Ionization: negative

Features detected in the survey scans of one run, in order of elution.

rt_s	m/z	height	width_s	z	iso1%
62	268.932	1.8e1	3	-	-
62	112.986	1.5e1	10	-	-
63	627.903	1.4e1	6	-	-
63	286.798	2.5e1	8	-	-
63	142.998	2.4e1	12	-	-
63	776.996	7.1e0	3	-	-
64	116.924	1.4e1	6	-	-
64	145.012	1.8e1	5	-	-
64	101.025	1.1e1	3	-	-
64	588.993	9.1e0	6	-	-
64	371.942	6.7e0	4	-	-
65	161.043	1.1e1	4	-	-
65	568.043	1.6e1	4	-	-
65	129.017	1.1e1	4	-	-
65	149.045	1.0e1	3	-	-
66	145.057	1.1e1	4	-	-
66	323.024	3.0e1	4	-	-
66	549.026	1.0e1	4	-	-
66	789.938	7.1e0	3	-	-
67	539.133	2.4e1	3	-	-
67	128.029	9.9e0	3	-	-
67	247.842	1.3e1	4	-	-
67	716.940	8.1e0	4	-	-
67	127.046	6.1e0	5	-	-
68	566.156	3.4e1	7	-	-
68	295.897	1.1e1	4	-	-
69	103.920	1.1e1	5	-	-
69	343.100	5.1e0	4	-	-
70	337.077	1.6e1	6	-	-
70	132.867	1.5e1	6	-	-
70	179.893	4.1e0	3	-	-
71	224.885	1.2e1	4	-	-
71	200.942	9.1e0	6	-	-
71	158.935	6.2e0	5	-	-
71	134.866	1.8e1	4	-	-
71	122.892	5.1e0	3	-	-
72	116.926	1.4e1	9	-	-
72	279.916	5.1e0	5	-	-
72	145.060	1.3e1	7	-	-
72	146.043	1.1e1	6	-	-
72	114.946	6.6e0	6	-	-
72	167.879	4.5e0	3	-	-
73	145.013	9.9e0	6	-	-
73	103.915	5.1e0	4	-	-
74	606.072	1.0e1	4	-	-
74	101.023	9.8e0	6	-	-
74	179.044	1.5e1	5	-	-
75	618.962	1.6e1	4	-	-
75	162.897	6.1e0	5	-	-
75	247.011	3.0e0	3	-	-
76	122.890	8.1e0	5	-	-
77	163.065	1.7e1	4	-	-
78	781.224	4.2e1	2	-	-
78	780.009	4.1e0	3	-	-
79	643.175	4.7e1	3	-	-
79	183.009	1.6e1	5	-	-
79	644.157	1.6e1	3	-	-
79	160.010	1.5e1	3	-	-
79	406.990	6.1e0	5	-	-
79	129.019	5.1e0	6	-	-
80	116.925	1.6e1	11	-	-
80	133.013	7.1e0	3	-	-
80	267.892	5.1e0	5	-	-
81	308.072	2.8e1	3	-	-
81	494.909	1.1e1	7	-	-
81	670.096	5.1e0	4	-	-
81	666.075	4.1e1	4	-	-
81	160.006	2.3e1	4	-	-
81	651.094	2.0e1	3	-	-
82	397.950	2.0e1	3	-	-
82	103.918	9.1e0	7	-	-
82	392.951	4.1e0	3	-	-
82	167.025	2.2e1	5	-	-
82	698.067	8.1e0	6	-	-
83	341.107	3.2e1	7	-	-
83	142.993	9.0e0	4	-	-
83	571.966	7.1e0	5	-	-
83	101.023	4.1e0	5	-	-
83	325.988	1.0e1	4	-	-
83	115.917	6.8e0	4	-	-
84	200.941	6.1e0	4	-	-
84	115.004	6.1e0	5	-	-
84	339.071	1.3e1	7	-	-
84	171.944	4.1e0	4	-	-
85	137.008	4.9e1	5	-	-
85	391.992	8.1e0	4	-	-
85	166.098	1.5e1	2	-	-
85	742.954	6.7e0	5	-	-
86	177.033	2.4e1	3	-	-
86	183.013	2.0e1	5	-	-
86	340.070	8.1e0	4	-	-
86	315.997	7.1e0	4	-	-
86	722.998	7.1e0	4	-	-
86	704.023	3.1e1	8	-	-
86	354.996	2.2e1	4	-	-
86	707.044	2.1e1	5	-	-
86	803.994	1.5e1	2	-	-
87	230.954	3.9e1	6	-	-
87	328.056	4.3e1	6	-	-
87	689.068	3.7e1	7	-	-
87	665.063	1.5e1	3	-	-
87	913.243	1.2e1	5	-	-
87	433.940	1.1e1	6	-	-
87	786.016	6.1e0	4	-	-
88	160.004	5.5e1	7	-	-
88	404.042	4.0e1	7	-	-
88	145.013	9.9e0	7	-	-
88	794.960	7.1e0	4	-	-
88	1050.041	7.1e0	4	-	-
88	678.048	5.1e0	4	-	-
88	102.053	4.1e0	6	-	-
88	354.059	3.4e1	4	-	-
88	635.118	2.5e1	4	-	-
89	801.996	2.7e1	8	-	-
89	153.064	1.9e1	6	-	-
89	228.099	1.5e1	7	-	-
89	749.083	1.3e1	6	-	-
89	166.092	1.2e1	5	-	-
89	803.971	1.1e1	4	-	-
89	727.005	1.0e1	6	-	-
89	116.012	6.2e0	9	-	-
89	360.993	4.3e1	12	-	-
89	764.035	2.5e1	5	-	-
89	665.081	1.7e1	4	-	-
89	390.982	1.2e1	3	-	-
89	675.057	9.8e0	3	-	-
89	691.076	9.5e0	4	-	-
89	511.871	7.1e0	6	-	-
90	325.992	1.5e1	4	-	-
90	256.094	8.5e0	4	-	-
90	969.174	3.6e1	4	1	36
90	457.953	3.2e1	4	-	-
90	135.054	2.2e1	8	-	-
90	183.009	1.6e1	4	-	-
90	908.969	3.0e0	5	-	-
91	314.996	3.6e1	9	-	-
91	203.017	2.1e1	7	-	-
91	102.948	8.1e0	3	-	-
91	180.055	1.3e1	4	-	-
92	116.931	1.4e1	4	-	-
92	620.016	1.1e1	5	-	-
92	805.015	4.1e0	4	-	-
92	781.090	1.5e1	5	-	-
92	160.897	6.1e0	4	-	-
93	145.059	9.6e0	3	-	-
93	112.987	7.1e0	4	-	-
93	913.271	2.4e1	4	1	44
93	578.001	1.7e1	7	-	-
94	763.199	8.1e0	5	-	-
94	812.950	5.2e0	6	-	-
95	137.008	5.2e1	17	-	-
96	359.996	1.9e1	3	-	-
96	116.927	1.8e1	5	-	-
96	162.891	8.1e0	8	-	-
96	112.984	5.5e0	4	-	-
96	132.863	5.1e0	4	-	-
96	571.959	1.8e1	8	-	-
96	536.968	1.6e1	6	-	-
96	122.895	8.1e0	4	-	-
96	589.016	5.1e0	5	-	-
97	565.049	4.2e1	8	-	-
98	534.962	5.0e1	4	-	-
98	103.921	1.1e1	5	-	-
98	873.086	1.0e1	3	-	-
98	133.048	9.1e0	7	-	-
98	156.893	9.1e0	6	-	-
98	168.885	4.1e0	8	-	-
98	911.054	4.4e1	6	-	-
98	152.892	1.8e1	5	-	-
98	478.000	1.2e1	4	-	-
98	506.007	1.0e1	5	-	-
98	191.020	9.1e0	4	-	-
99	435.465	5.1e0	4	-	-
99	619.996	1.4e1	4	-	-
99	604.033	6.1e0	4	-	-
100	134.865	7.5e0	5	-	-
100	243.999	4.1e0	4	-	-
101	400.948	1.3e1	6	-	-
101	142.952	7.1e0	4	-	-
102	240.949	6.2e0	6	-	-
102	170.937	1.5e1	5	-	-
102	178.905	5.1e0	5	-	-
103	297.963	2.6e1	3	-	-
103	329.936	6.7e0	5	-	-
103	268.965	8.1e0	4	-	-
103	179.049	4.1e0	5	-	-
104	115.003	3.2e1	7	-	-
104	196.953	2.7e1	5	-	-
104	359.020	1.2e1	4	-	-
104	763.190	8.1e0	4	-	-
104	198.951	4.1e0	5	-	-
104	151.881	4.0e0	4	-	-
105	126.946	1.7e1	6	-	-
105	363.957	4.1e0	3	-	-
106	341.105	1.8e1	3	-	-
106	142.940	7.1e0	5	-	-
108	631.163	3.3e1	3	-	-
108	103.918	1.4e1	3	-	-
109	272.089	9.1e0	7	-	-
109	160.896	5.1e0	7	-	-
